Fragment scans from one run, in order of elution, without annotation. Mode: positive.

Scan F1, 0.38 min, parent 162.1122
	[60.0786,264]
	[85.0243,457]
	[102.0852,103]
	[102.0916,69]
	[103.0301,156]
	[103.0350,518]
	[120.9639,1000]

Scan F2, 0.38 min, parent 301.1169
	[120.9671,51]
	[136.9401,1000]
	[202.9700,60]
	[218.9433,349]
	[241.0104,47]

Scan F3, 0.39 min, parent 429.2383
	[114.8914,137]
	[136.9382,51]
	[166.9545,347]
	[186.9977,40]
	[202.9711,188]
	[207.0860,126]
	[207.0965,42]
	[248.9546,92]
	[249.0209,69]
	[264.9311,167]
	[265.0378,71]
	[270.9456,24]
	[330.9572,333]
	[331.0636,80]
	[346.9339,68]
	[346.9822,123]
	[346.9902,191]
	[354.9898,331]
	[429.2361,1000]

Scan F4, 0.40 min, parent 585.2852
	[112.8935,14]
	[166.9491,12]
	[234.9140,15]
	[297.1250,15]
	[298.1272,18]
	[307.0125,260]
	[338.9944,15]
	[389.0130,48]
	[404.9825,29]
	[420.9923,14]
	[486.9934,137]
	[536.2838,12]
	[536.3024,15]
	[585.2870,1000]

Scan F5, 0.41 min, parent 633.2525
	[114.8925,24]
	[136.9387,30]
	[234.9191,33]
	[269.1205,20]
	[292.8721,30]
	[294.8756,26]
	[299.1370,103]
	[310.8546,21]
	[316.9177,46]
	[332.8923,22]
	[333.1458,43]
	[354.9765,22]
	[387.0878,19]
	[414.8971,25]
	[427.1451,37]
	[534.9423,24]
	[535.1391,19]
	[551.2100,29]
	[584.2784,25]
	[594.8667,20]
	[597.3221,20]
	[633.2563,1000]

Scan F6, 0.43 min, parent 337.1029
	[136.9419,48]
	[138.9385,234]
	[140.9349,96]
	[172.9067,28]
	[176.8722,34]
	[178.8730,29]
	[236.9136,110]
	[238.9172,145]
	[254.9730,82]
	[255.0988,21]
	[277.0224,14]
	[337.1042,1000]

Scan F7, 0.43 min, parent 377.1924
	[94.9319,10]
	[112.8974,37]
	[114.8924,97]
	[136.9403,84]
	[136.9782,52]
	[176.8731,16]
	[180.9666,14]
	[212.8423,27]
	[212.9693,20]
	[218.9812,8]
	[234.9169,8]
	[276.9011,13]
	[278.8949,49]
	[278.9062,13]
	[278.9514,52]
	[294.8754,127]
	[294.9298,130]
	[294.9949,10]
	[295.0139,13]
	[317.0231,9]
	[332.9262,22]
	[377.1926,1000]

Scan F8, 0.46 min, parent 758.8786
	[136.9396,209]
	[176.8788,79]
	[184.0794,161]
	[218.9449,352]
	[300.9500,541]
	[307.0085,52]
	[316.9139,238]
	[316.9344,53]
	[332.8902,108]
	[382.9525,116]
	[414.8905,182]
	[496.8909,265]
	[496.9160,331]
	[562.9069,353]
	[578.9005,776]
	[758.8809,1000]

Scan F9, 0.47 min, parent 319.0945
	[70.0794,12]
	[94.9300,72]
	[136.9394,142]
	[138.9376,249]
	[160.9039,23]
	[176.8726,31]
	[176.9299,14]
	[218.9439,94]
	[220.9018,25]
	[220.9414,151]
	[229.8146,15]
	[234.9111,33]
	[236.9118,35]
	[236.9303,11]
	[274.9051,40]
	[274.9166,34]
	[319.0945,1000]

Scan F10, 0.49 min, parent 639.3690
	[59.0625,13]
	[195.0387,12]
	[253.0895,44]
	[409.1488,10]
	[409.1688,11]
	[425.1296,149]
	[426.1345,35]
	[427.1385,16]
	[445.2343,86]
	[637.2937,11]
	[639.3648,1000]

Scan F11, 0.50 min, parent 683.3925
	[279.0948,9]
	[425.1332,166]
	[426.1417,39]
	[427.1364,100]
	[427.1564,29]
	[623.2235,23]
	[683.3922,1000]

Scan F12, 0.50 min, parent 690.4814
	[89.0591,48]
	[303.1189,44]
	[387.1722,66]
	[409.1456,85]
	[410.1573,368]
	[425.1342,692]
	[426.1389,1000]
	[690.4828,982]

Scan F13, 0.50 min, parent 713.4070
	[133.0832,17]
	[253.1787,31]
	[326.2087,35]
	[327.2079,35]
	[409.1558,29]
	[425.1343,397]
	[426.1350,79]
	[427.1187,30]
	[713.4060,1000]

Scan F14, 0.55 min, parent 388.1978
	[79.0553,41]
	[93.0714,40]
	[105.0704,1000]
	[106.0733,674]
	[119.0478,44]
	[121.0627,91]
	[122.0660,51]
	[267.1220,58]
	[281.0987,46]
	[282.1015,62]
	[370.1799,72]
	[371.2323,42]

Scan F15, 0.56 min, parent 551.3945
	[447.1068,54]
	[453.1704,1000]
	[542.8898,78]
	[551.3940,397]

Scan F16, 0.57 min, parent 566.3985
	[89.0630,13]
	[133.0850,80]
	[147.0973,17]
	[371.0729,80]
	[372.0604,80]
	[404.2182,83]
	[468.1748,60]
	[484.1584,182]
	[484.1858,122]
	[557.8950,179]
	[566.3957,1000]

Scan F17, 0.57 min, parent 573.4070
	[59.0541,39]
	[89.0599,77]
	[103.0748,60]
	[133.0885,75]
	[147.1050,36]
	[159.1371,65]
	[191.1272,46]
	[195.0353,41]
	[453.1454,212]
	[453.1628,39]
	[467.1890,64]
	[471.1677,48]
	[513.1742,728]
	[513.1949,257]
	[564.8876,132]
	[564.9072,34]
	[573.4037,1000]

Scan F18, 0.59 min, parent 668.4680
	[59.0635,56]
	[105.0705,30]
	[135.0767,24]
	[195.0367,29]
	[253.0871,124]
	[254.1490,49]
	[254.2243,33]
	[387.1758,139]
	[415.1983,31]
	[415.2069,141]
	[432.2418,85]
	[438.1871,59]
	[453.1613,65]
	[454.1714,33]
	[473.2553,137]
	[473.2784,135]
	[474.2655,479]
	[608.2366,25]
	[651.2961,39]
	[659.9639,131]
	[668.4623,1000]

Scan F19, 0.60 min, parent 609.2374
	[116.9682,112]
	[195.0351,1000]
	[609.2386,341]

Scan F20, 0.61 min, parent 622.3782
	[119.0844,143]
	[121.0648,81]
	[191.1251,45]
	[208.0797,47]
	[219.1736,605]
	[387.1638,97]
	[387.1857,403]
	[404.2031,49]
	[415.2110,1000]
	[432.2442,409]
	[437.1844,137]
	[617.0938,122]

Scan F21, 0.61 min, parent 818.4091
	[119.0855,106]
	[281.1383,52]
	[387.1792,206]
	[404.2061,111]
	[415.2109,1000]
	[432.2373,438]
	[818.4117,135]

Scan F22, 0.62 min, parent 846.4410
	[119.0858,131]
	[135.0807,49]
	[281.1387,111]
	[415.2095,1000]
	[432.2365,414]
	[846.4380,142]

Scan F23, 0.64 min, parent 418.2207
	[91.0565,40]
	[107.0842,44]
	[118.0764,46]
	[119.0845,750]
	[120.0880,1000]
	[121.0681,122]
	[121.0943,288]
	[122.0976,87]
	[131.0594,48]
	[133.0607,49]
	[135.0782,110]
	[136.0836,104]
	[281.1281,53]
	[297.1162,109]
	[401.1873,95]
	[401.2031,179]
	[401.2420,84]

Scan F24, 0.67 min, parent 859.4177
	[194.1157,303]
	[224.1048,104]
	[252.1000,67]
	[415.2054,40]
	[445.2146,1000]
	[453.1646,61]
	[473.2610,375]

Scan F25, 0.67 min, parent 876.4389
	[119.0857,77]
	[194.1169,221]
	[281.1378,52]
	[415.2090,752]
	[432.2366,317]
	[445.2104,1000]
	[460.2664,74]
	[461.2710,98]
	[462.2706,58]
	[859.4177,57]
	[876.4384,136]

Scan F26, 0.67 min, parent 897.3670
	[453.1653,1000]
	[483.1651,629]
	[897.3633,171]

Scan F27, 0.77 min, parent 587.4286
	[59.0505,17]
	[89.0593,39]
	[101.0958,27]
	[103.0822,30]
	[129.0940,25]
	[133.0835,65]
	[133.0887,24]
	[145.1220,26]
	[159.1365,62]
	[177.1114,44]
	[189.1473,22]
	[191.1289,23]
	[203.1574,23]
	[240.1562,25]
	[283.1661,18]
	[283.1815,28]
	[371.2282,108]
	[372.2296,113]
	[415.2134,33]
	[437.1877,160]
	[578.9044,138]
	[587.4229,1000]

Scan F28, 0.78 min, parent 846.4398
	[119.0853,105]
	[281.1383,74]
	[415.2101,1000]
	[432.2375,321]
	[846.4413,105]

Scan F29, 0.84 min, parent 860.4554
	[119.0857,72]
	[415.2123,177]
	[429.2262,1000]
	[432.2348,50]
	[446.2511,501]
	[860.4525,104]

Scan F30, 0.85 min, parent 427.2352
	[59.0624,403]
	[324.3288,27]
	[410.3069,146]
	[427.2396,1000]

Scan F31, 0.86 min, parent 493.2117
	[117.0088,65]
	[165.0263,78]
	[175.0154,76]
	[195.0335,70]
	[275.0718,45]
	[321.0322,48]
	[331.1297,378]
	[339.0388,68]
	[369.1848,45]
	[377.0930,196]
	[387.1869,267]
	[395.1038,337]
	[433.1572,301]
	[437.1449,42]
	[451.1607,1000]
	[451.1897,64]
	[484.3513,199]

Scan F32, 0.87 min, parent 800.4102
	[119.0851,95]
	[281.1369,59]
	[313.1185,135]
	[369.1815,495]
	[386.2088,254]
	[415.2089,1000]
	[432.2375,217]
	[800.4136,115]

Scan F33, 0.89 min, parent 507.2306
	[195.0354,215]
	[230.2498,140]
	[231.2553,47]
	[331.1225,392]
	[331.1456,56]
	[339.0394,227]
	[377.0832,359]
	[433.1614,64]
	[451.1552,1000]
	[451.1895,196]
	[498.8555,69]

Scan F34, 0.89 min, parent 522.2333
	[260.9909,60]
	[337.0233,113]
	[393.0855,374]
	[449.1475,1000]
	[505.2057,51]
	[522.2368,106]

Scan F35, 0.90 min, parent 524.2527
	[331.1305,126]
	[377.0922,52]
	[387.1921,93]
	[395.0998,173]
	[433.1515,77]
	[451.1634,1000]
	[507.2274,65]
	[524.2533,110]

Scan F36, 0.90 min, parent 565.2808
	[59.0625,81]
	[89.0587,8]
	[116.9687,12]
	[159.1419,7]
	[191.1228,11]
	[195.0345,44]
	[294.9924,7]
	[329.0038,25]
	[371.0555,86]
	[449.1463,8]
	[451.1630,25]
	[505.1275,23]
	[505.3273,19]
	[509.2166,150]
	[531.1406,15]
	[556.8887,31]
	[556.9211,17]
	[565.2794,1000]

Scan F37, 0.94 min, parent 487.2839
	[59.0625,146]
	[133.0650,8]
	[174.1434,19]
	[427.0090,59]
	[434.3762,90]
	[452.3719,46]
	[470.2587,16]
	[470.3766,62]
	[487.2780,1000]

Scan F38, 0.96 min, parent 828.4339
	[119.0863,202]
	[247.1335,76]
	[263.1259,157]
	[397.1997,938]
	[414.2280,1000]
	[415.2124,470]
	[432.2387,223]
	[444.2556,67]
	[460.2676,176]
	[460.2894,61]

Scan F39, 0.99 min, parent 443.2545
	[59.0631,315]
	[117.0692,20]
	[119.0870,113]
	[120.0881,56]
	[147.1186,18]
	[263.1267,53]
	[264.1324,66]
	[389.3380,80]
	[398.1997,146]
	[407.3435,43]
	[425.3518,28]
	[426.3064,19]
	[443.2556,1000]

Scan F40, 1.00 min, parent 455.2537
	[59.0625,259]
	[232.9879,15]
	[402.3085,15]
	[438.2183,38]
	[455.2520,1000]

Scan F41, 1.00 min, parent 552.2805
	[331.1307,161]
	[377.0871,98]
	[395.0954,306]
	[433.1541,156]
	[451.1601,1000]
	[496.2241,112]
	[535.4005,82]
	[552.2808,672]

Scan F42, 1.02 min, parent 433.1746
	[119.0851,296]
	[120.0890,190]
	[133.0661,86]
	[134.0668,68]
	[135.0800,171]
	[136.0838,82]
	[281.1361,85]
	[282.1435,167]
	[416.2146,1000]
	[433.1692,61]

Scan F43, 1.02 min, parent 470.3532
	[87.0436,173]
	[89.0626,141]
	[115.1159,61]
	[133.0851,263]
	[159.1379,90]
	[177.1118,76]
	[184.0759,155]
	[186.0711,117]
	[230.2544,167]
	[233.1794,131]
	[283.1748,72]
	[293.2036,73]
	[327.2077,206]
	[389.3416,758]
	[399.3309,128]
	[417.3405,189]
	[429.1433,317]
	[435.3454,387]
	[453.2756,91]
	[453.3091,208]
	[453.3384,1000]
	[461.8331,429]

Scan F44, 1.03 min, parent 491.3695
	[59.0621,1000]
	[325.2145,54]
	[371.2075,407]
	[409.1491,244]
	[431.1636,188]
	[432.2222,188]

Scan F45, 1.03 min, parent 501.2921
	[59.0631,267]
	[119.0871,116]
	[161.1315,37]
	[337.2090,18]
	[340.2376,18]
	[397.1978,19]
	[456.2838,41]
	[484.3489,64]
	[501.2968,1000]

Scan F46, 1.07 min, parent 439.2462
	[59.0618,225]
	[107.0875,61]
	[111.0448,62]
	[119.0839,1000]
	[133.0620,130]
	[214.9574,172]
	[240.1520,136]
	[261.1185,947]
	[305.1694,154]
	[368.3044,337]
	[422.3536,241]

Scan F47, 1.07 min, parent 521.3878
	[89.0592,59]
	[103.0751,63]
	[165.0388,53]
	[195.0358,46]
	[217.0930,73]
	[240.0740,52]
	[303.1628,116]
	[448.1661,53]
	[504.2353,1000]
	[504.2959,75]
	[512.8724,366]
	[521.3821,405]

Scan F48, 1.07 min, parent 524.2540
	[331.1293,122]
	[339.0378,49]
	[377.0849,104]
	[387.1889,65]
	[395.1004,478]
	[433.1564,62]
	[451.1630,1000]
	[507.2249,72]
	[524.2578,104]

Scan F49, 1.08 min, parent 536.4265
	[133.0640,252]
	[163.1443,101]
	[195.0359,96]
	[223.1722,211]
	[251.1977,79]
	[277.2215,227]
	[279.1224,184]
	[281.0509,98]
	[393.0878,437]
	[399.1712,172]
	[399.1898,208]
	[405.2961,96]
	[449.1515,603]
	[465.3735,188]
	[466.1790,112]
	[483.3671,78]
	[483.3842,224]
	[501.3917,1000]
	[519.2300,336]
	[519.3849,85]
	[519.4095,104]
	[536.4239,421]

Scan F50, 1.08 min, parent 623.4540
	[59.0479,29]
	[101.0619,14]
	[101.0949,30]
	[103.0766,14]
	[116.9665,15]
	[133.0845,38]
	[145.1227,28]
	[147.1021,27]
	[159.1358,30]
	[177.1132,7]
	[184.0677,7]
	[191.1319,23]
	[195.0305,17]
	[203.1629,24]
	[205.1390,12]
	[337.2044,22]
	[365.7748,21]
	[409.8037,17]
	[517.1044,25]
	[558.3794,46]
	[614.9351,142]
	[623.4499,1000]

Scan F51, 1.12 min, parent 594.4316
	[59.0493,39]
	[87.0804,14]
	[89.0619,46]
	[101.0979,11]
	[133.0865,28]
	[135.0846,13]
	[147.1009,23]
	[159.1379,38]
	[177.1084,15]
	[203.1649,53]
	[205.1400,27]
	[225.0943,17]
	[237.0679,12]
	[237.0821,43]
	[281.2383,13]
	[299.2627,29]
	[316.2728,13]
	[351.2427,21]
	[467.1581,48]
	[577.2755,260]
	[585.9159,201]
	[594.4285,1000]

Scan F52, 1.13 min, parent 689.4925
	[59.0514,88]
	[145.1254,49]
	[147.1043,49]
	[159.1361,142]
	[160.1481,58]
	[173.1518,54]
	[191.1307,56]
	[203.1527,44]
	[274.2724,1000]
	[275.2768,422]
	[321.2474,55]
	[391.1603,101]
	[391.1870,61]
	[672.4766,106]

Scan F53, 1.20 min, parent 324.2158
	[115.0744,93]
	[149.0224,1000]
	[173.1172,46]
	[201.0477,49]
	[205.0837,184]
	[205.0998,75]
	[265.1371,85]
	[279.0940,514]
	[279.1307,87]
	[279.1569,657]
	[289.2054,44]
	[307.1713,306]
	[307.2220,306]

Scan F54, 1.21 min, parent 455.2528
	[59.0630,895]
	[446.8417,128]
	[455.2528,1000]

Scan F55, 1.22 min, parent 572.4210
	[59.0514,42]
	[89.0617,32]
	[133.0833,63]
	[133.0988,16]
	[145.1278,16]
	[177.1092,27]
	[179.1482,18]
	[184.0741,37]
	[185.1883,37]
	[191.1334,19]
	[239.1642,20]
	[274.2712,90]
	[277.2236,51]
	[383.2435,27]
	[397.1924,14]
	[415.2367,111]
	[519.3987,194]
	[555.3349,48]
	[555.4084,168]
	[555.4274,80]
	[563.9009,159]
	[572.4293,1000]

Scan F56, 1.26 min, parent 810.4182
	[263.1279,57]
	[397.1986,1000]
	[414.2252,51]
	[616.1721,836]
	[810.4258,44]

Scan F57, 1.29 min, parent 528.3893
	[59.0495,87]
	[59.0536,120]
	[87.0475,228]
	[89.0619,115]
	[117.0901,142]
	[119.0837,143]
	[159.1309,118]
	[203.1666,107]
	[261.2221,182]
	[279.2264,340]
	[345.2770,139]
	[385.2761,331]
	[387.2791,941]
	[457.3644,201]
	[475.3726,368]
	[475.3885,136]
	[493.3894,1000]
	[510.2772,410]
	[511.3536,255]
	[511.3952,877]
	[519.8617,128]
	[519.8923,86]

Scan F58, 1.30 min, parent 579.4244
	[119.0856,81]
	[161.1181,47]
	[184.0701,211]
	[395.1119,49]
	[396.1035,51]
	[452.1656,115]
	[520.3259,87]
	[521.3474,1000]
	[534.2532,231]
	[562.2739,121]
	[570.9154,171]
	[577.5998,89]
	[579.4242,740]

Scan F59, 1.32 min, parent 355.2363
	[59.0618,1000]
	[119.0873,93]
	[299.1422,49]

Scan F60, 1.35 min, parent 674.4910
	[59.0538,12]
	[89.0626,29]
	[133.0852,33]
	[145.1262,9]
	[159.1359,15]
	[265.1647,8]
	[309.1731,11]
	[353.2127,12]
	[503.3050,105]
	[555.1599,7]
	[601.2363,8]
	[614.1689,42]
	[614.1961,70]
	[614.2686,35]
	[616.1789,180]
	[657.3060,75]
	[657.4515,28]
	[657.4754,54]
	[657.4954,13]
	[665.9640,24]
	[674.4965,1000]

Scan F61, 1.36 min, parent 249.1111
	[69.0377,113]
	[105.0716,98]
	[133.0644,1000]
	[219.1202,86]
	[234.1445,115]
	[249.1147,269]

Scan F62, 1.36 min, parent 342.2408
	[107.0900,104]
	[123.1206,1000]
	[133.0668,231]
	[166.0714,258]
	[175.1057,397]
	[219.1806,148]
	[240.9824,466]
	[301.1375,521]
	[307.2548,790]
	[325.1907,361]

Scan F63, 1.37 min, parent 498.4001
	[89.0623,66]
	[100.1089,18]
	[133.0852,134]
	[177.1115,36]
	[195.0329,19]
	[327.2046,370]
	[372.9734,69]
	[385.0027,18]
	[481.3759,168]
	[498.3987,1000]

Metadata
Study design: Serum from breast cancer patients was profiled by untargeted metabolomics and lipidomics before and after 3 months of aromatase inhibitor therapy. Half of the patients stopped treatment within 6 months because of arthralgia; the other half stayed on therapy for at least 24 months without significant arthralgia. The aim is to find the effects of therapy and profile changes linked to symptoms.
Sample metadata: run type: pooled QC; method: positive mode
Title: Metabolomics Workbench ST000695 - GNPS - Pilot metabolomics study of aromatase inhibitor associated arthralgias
